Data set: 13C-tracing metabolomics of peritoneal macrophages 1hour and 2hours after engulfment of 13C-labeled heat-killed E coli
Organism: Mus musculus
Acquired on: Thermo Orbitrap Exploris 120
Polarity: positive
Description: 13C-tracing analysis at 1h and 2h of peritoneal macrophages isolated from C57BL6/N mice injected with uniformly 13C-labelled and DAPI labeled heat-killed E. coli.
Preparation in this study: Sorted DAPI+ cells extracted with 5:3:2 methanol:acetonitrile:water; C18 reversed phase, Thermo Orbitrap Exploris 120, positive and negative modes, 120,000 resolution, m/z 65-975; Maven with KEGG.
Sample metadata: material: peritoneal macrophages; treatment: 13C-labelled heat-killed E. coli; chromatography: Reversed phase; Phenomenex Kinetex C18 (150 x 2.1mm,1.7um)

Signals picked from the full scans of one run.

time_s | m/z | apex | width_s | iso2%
247 | 154.986 | 8.1e4 | 4 | -
247 | 100.112 | 5.1e4 | 8 | -
247 | 127.979 | 4.8e4 | 1 | -
247 | 115.964 | 6.9e5 | 3 | -
247 | 141.983 | 1.9e5 | 4 | -
247 | 201.999 | 4.8e4 | 2 | -
248 | 172.006 | 2.1e5 | 5 | -
248 | 131.035 | 5.0e4 | 5 | -
248 | 331.916 | 4.4e4 | 4 | -
248 | 74.060 | 9.1e4 | 6 | -
248 | 154.995 | 9.0e4 | 6 | -
248 | 182.990 | 8.3e4 | 5 | -
248 | 138.980 | 5.3e4 | 6 | -
248 | 101.012 | 8.7e4 | 2 | -
248 | 78.500 | 5.8e4 | 6 | -
248 | 297.242 | 5.2e4 | 3 | -
248 | 283.910 | 5.6e4 | 4 | -
248 | 79.997 | 5.0e4 | 6 | -
249 | 449.814 | 5.7e4 | 4 | -
249 | 172.956 | 9.1e5 | 3 | -
249 | 235.960 | 6.0e4 | 6 | -
249 | 185.985 | 5.4e4 | 4 | -
249 | 143.959 | 1.0e5 | 3 | -
249 | 102.533 | 6.2e4 | 1 | -
249 | 101.060 | 4.7e4 | 2 | -
250 | 142.967 | 7.2e4 | 8 | -
250 | 133.530 | 4.6e4 | 2 | -
250 | 169.977 | 6.2e5 | 5 | -
250 | 158.966 | 5.5e4 | 4 | -
250 | 113.071 | 4.7e4 | 11 | -
250 | 101.012 | 8.0e4 | 2 | -
250 | 174.957 | 7.9e4 | 11 | -
251 | 96.011 | 5.4e4 | 5 | -
251 | 100.014 | 2.2e5 | 20 | -
251 | 182.979 | 4.7e4 | 2 | -
251 | 101.012 | 7.9e4 | 4 | -
251 | 91.025 | 4.3e4 | 6 | -
252 | 154.994 | 4.3e4 | 2 | -
252 | 82.537 | 6.4e5 | 3 | -
252 | 120.526 | 5.4e4 | 6 | -
252 | 202.012 | 4.5e4 | 10 | -
254 | 224.465 | 4.3e4 | 7 | -
255 | 184.986 | 6.5e5 | 5 | -
255 | 156.991 | 3.4e5 | 2 | -
255 | 90.507 | 7.6e5 | 6 | -
255 | 84.081 | 6.5e5 | 2 | -
255 | 82.022 | 6.8e4 | 4 | -
255 | 101.012 | 5.7e4 | 2 | -
255 | 98.016 | 6.8e4 | 7 | -
255 | 96.961 | 4.8e4 | 10 | -
256 | 133.975 | 7.2e4 | 4 | -
256 | 176.972 | 8.2e5 | 3 | -
256 | 119.029 | 8.7e4 | 5 | -
256 | 91.009 | 4.9e4 | 5 | -
256 | 171.993 | 7.9e5 | 1 | -
256 | 82.022 | 7.3e4 | 12 | -
257 | 68.993 | 5.2e5 | 2 | -
257 | 101.012 | 5.2e4 | 1 | -
257 | 77.999 | 6.8e5 | 6 | -
257 | 89.011 | 4.8e4 | 3 | -
257 | 143.959 | 7.2e4 | 3 | -
257 | 171.993 | 7.4e5 | 4 | -
258 | 176.972 | 7.6e5 | 2 | -
258 | 117.530 | 6.9e4 | 6 | -
258 | 82.537 | 7.1e5 | 8 | -
259 | 184.986 | 4.7e5 | 2 | -
259 | 158.963 | 7.4e4 | 2 | -
260 | 68.994 | 4.1e5 | 2 | -
260 | 115.964 | 3.3e5 | 3 | -
260 | 143.959 | 6.8e4 | 6 | -
260 | 90.507 | 6.8e5 | 2 | -
260 | 195.993 | 3.3e5 | 1 | -
261 | 133.975 | 5.8e4 | 10 | -
261 | 101.011 | 4.9e4 | 6 | -
262 | 109.023 | 4.8e5 | 1 | -
262 | 68.993 | 3.8e5 | 4 | -
262 | 184.986 | 4.4e5 | 3 | -
263 | 159.969 | 7.5e5 | 2 | -
263 | 90.507 | 5.2e5 | 2 | -
263 | 115.964 | 2.5e5 | 4 | -
263 | 91.028 | 1.3e5 | 42 | -
263 | 171.993 | 5.9e5 | 12 | -
264 | 77.999 | 4.8e5 | 7 | -
264 | 70.013 | 1.9e5 | 4 | -
264 | 110.023 | 4.9e4 | 2 | -
265 | 176.972 | 6.4e5 | 3 | -
265 | 119.029 | 5.7e4 | 4 | -
265 | 94.547 | 4.4e4 | 2 | -
265 | 159.969 | 6.9e5 | 11 | -
265 | 70.013 | 2.0e5 | 3 | -
265 | 181.996 | 8.0e4 | 5 | -
265 | 143.959 | 5.4e4 | 2 | -
265 | 121.065 | 1.1e5 | 14 | -
265 | 101.012 | 5.5e4 | 5 | -
265 | 90.507 | 5.3e5 | 1 | -
265 | 156.991 | 1.8e5 | 11 | -
266 | 184.986 | 4.0e5 | 3 | -
266 | 115.964 | 2.3e5 | 2 | -
266 | 97.515 | 7.3e5 | 4 | -
266 | 176.972 | 6.5e5 | 2 | -
267 | 112.018 | 8.6e5 | 1 | -
267 | 181.996 | 6.6e4 | 1 | -
267 | 68.993 | 2.7e5 | 4 | -
268 | 143.959 | 5.6e4 | 2 | -
268 | 115.964 | 2.1e5 | 2 | -
268 | 88.509 | 4.2e5 | 16 | -
268 | 70.013 | 2.1e5 | 2 | -
268 | 101.012 | 4.7e4 | 3 | -
268 | 176.972 | 6.5e5 | 4 | -
268 | 98.511 | 8.6e4 | 4 | -
269 | 186.956 | 8.9e5 | 2 | -
269 | 131.974 | 4.5e5 | 3 | -
269 | 181.996 | 6.8e4 | 2 | -
270 | 68.993 | 2.3e5 | 2 | -
270 | 186.956 | 9.1e5 | 2 | -
271 | 158.964 | 5.9e4 | 2 | -
271 | 101.012 | 5.0e4 | 2 | -
271 | 90.507 | 4.8e5 | 11 | -
271 | 77.999 | 3.4e5 | 12 | -
271 | 148.977 | 2.8e5 | 6 | -
272 | 90.507 | 4.0e5 | 2 | -
272 | 101.012 | 4.7e4 | 2 | -
273 | 154.990 | 8.9e5 | 2 | -
273 | 82.022 | 5.3e4 | 18 | -
273 | 176.972 | 6.1e5 | 5 | -
273 | 112.018 | 6.1e5 | 1 | -
273 | 97.515 | 5.2e5 | 1 | -
274 | 70.013 | 2.7e5 | 6 | -
274 | 97.515 | 5.5e5 | 3 | -
274 | 158.964 | 4.9e4 | 1 | -
275 | 68.993 | 2.0e5 | 13 | -
276 | 159.969 | 5.7e5 | 7 | -
276 | 99.531 | 3.3e5 | 15 | -
277 | 100.510 | 7.0e5 | 2 | -
278 | 149.956 | 4.5e4 | 2 | -
278 | 200.972 | 8.6e5 | 4 | -
278 | 100.510 | 8.6e5 | 2 | -
278 | 176.972 | 6.8e5 | 12 | -
278 | 467.801 | 2.3e5 | 1 | -
278 | 485.812 | 2.1e5 | 1 | -
278 | 317.900 | 8.9e4 | 1 | -
278 | 299.889 | 8.2e4 | 1 | -
278 | 508.828 | 7.3e4 | 1 | -
278 | 221.994 | 5.8e4 | 1 | -
278 | 225.987 | 4.4e4 | 1 | -
278 | 97.515 | 5.0e5 | 2 | -
278 | 101.012 | 4.8e4 | 2 | -
280 | 97.515 | 4.3e5 | 1 | -
280 | 158.963 | 6.0e4 | 2 | -
281 | 202.078 | 7.7e5 | 10 | -
282 | 112.520 | 4.3e4 | 2 | -
283 | 159.969 | 5.7e5 | 4 | -
283 | 97.515 | 4.1e5 | 4 | -
283 | 101.012 | 5.8e4 | 2 | -
284 | 186.956 | 7.7e5 | 4 | -
284 | 97.515 | 4.0e5 | 7 | -
285 | 101.012 | 4.7e4 | 1 | -
288 | 112.018 | 3.7e5 | 9 | -
288 | 186.956 | 7.8e5 | 5 | -
289 | 81.521 | 8.9e5 | 1 | -
289 | 99.531 | 3.0e5 | 2 | -
290 | 176.972 | 5.1e5 | 9 | -
291 | 200.972 | 4.0e5 | 11 | -
292 | 111.020 | 8.4e5 | 4 | -
293 | 113.964 | 7.6e5 | 4 | -
293 | 131.974 | 2.2e5 | 3 | -
295 | 202.078 | 7.2e5 | 5 | -
295 | 98.510 | 4.4e4 | 5 | -
297 | 186.956 | 7.3e5 | 5 | -
299 | 81.521 | 8.9e5 | 4 | -
